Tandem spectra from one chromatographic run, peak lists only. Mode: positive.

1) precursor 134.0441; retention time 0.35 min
110.0344   100; 119.0352   65; 82.0391   24; 94.0386   17; 92.0244   13; 107.0486   8

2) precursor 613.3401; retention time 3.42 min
613.3409   100

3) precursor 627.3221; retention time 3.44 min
627.3208   100; 624.0344   54; 625.0298   11; 542.0150   10; 569.3092   5; 479.9978   5; 623.0247   4; 478.9969   4; 570.3163   4; 622.0267   4

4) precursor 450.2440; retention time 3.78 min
450.2452   100; 447.2349   41; 447.7359   19; 196.0857   8; 89.0590   8; 303.1076   7; 133.0835   6

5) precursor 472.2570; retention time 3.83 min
472.2573   100; 469.2491   18; 469.7428   10; 470.2539   6

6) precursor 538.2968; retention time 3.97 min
538.2967   100; 535.2855   13; 535.7798   7; 133.0782   6

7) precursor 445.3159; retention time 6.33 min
445.3143   100; 419.1746   26; 437.1824   14; 137.0968   8; 401.1645   8; 383.1512   5

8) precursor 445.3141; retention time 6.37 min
445.3141   100; 419.1829   12; 401.1679   7; 437.1868   7; 365.1509   5; 311.1966   5

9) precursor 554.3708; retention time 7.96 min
554.3747   100; 552.3297   4

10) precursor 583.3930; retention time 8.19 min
583.3932   100; 558.0209   3

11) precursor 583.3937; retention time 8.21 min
583.3941   100; 558.0210   2; 447.2880   2; 580.3827   2

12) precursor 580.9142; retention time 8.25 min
117.0909   100; 563.3779   86; 389.2522   78; 505.3377   66

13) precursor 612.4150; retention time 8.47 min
612.4144   100; 563.3817   2; 609.3510   2; 505.3353   2

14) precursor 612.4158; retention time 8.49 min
612.4142   100; 609.4053   3; 389.2510   3

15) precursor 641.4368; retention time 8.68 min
641.4362   100; 505.3345   2; 447.3033   2

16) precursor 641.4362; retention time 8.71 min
641.4365   100

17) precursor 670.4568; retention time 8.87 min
670.4579   100; 389.2596   3; 505.3326   2; 447.2812   2

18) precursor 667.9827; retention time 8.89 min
665.4377   100; 311.2926   90; 447.2978   88; 505.3316   82; 175.1346   80; 389.2542   70

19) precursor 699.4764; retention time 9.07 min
699.4778   100; 563.3752   3; 679.4696   2; 564.3896   2

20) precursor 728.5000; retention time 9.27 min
728.5004   100; 563.3770   3; 725.4862   2; 447.2943   2; 117.0877   2

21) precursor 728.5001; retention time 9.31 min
728.4989   100; 725.8134   2

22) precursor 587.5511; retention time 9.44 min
587.5497   100; 558.0194   3

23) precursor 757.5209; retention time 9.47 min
757.5203   100

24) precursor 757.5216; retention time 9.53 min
757.5189   100; 757.0321   5; 756.5328   4

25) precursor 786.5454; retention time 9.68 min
786.5394   100; 787.0438   73; 785.5276   4

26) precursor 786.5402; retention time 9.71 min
786.5390   100; 785.5244   5

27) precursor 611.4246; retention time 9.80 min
611.4255   100; 609.3483   5

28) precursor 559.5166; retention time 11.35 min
559.5182   100; 115.9622   2

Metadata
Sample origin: Mus musculus
Acquired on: impact
Preparation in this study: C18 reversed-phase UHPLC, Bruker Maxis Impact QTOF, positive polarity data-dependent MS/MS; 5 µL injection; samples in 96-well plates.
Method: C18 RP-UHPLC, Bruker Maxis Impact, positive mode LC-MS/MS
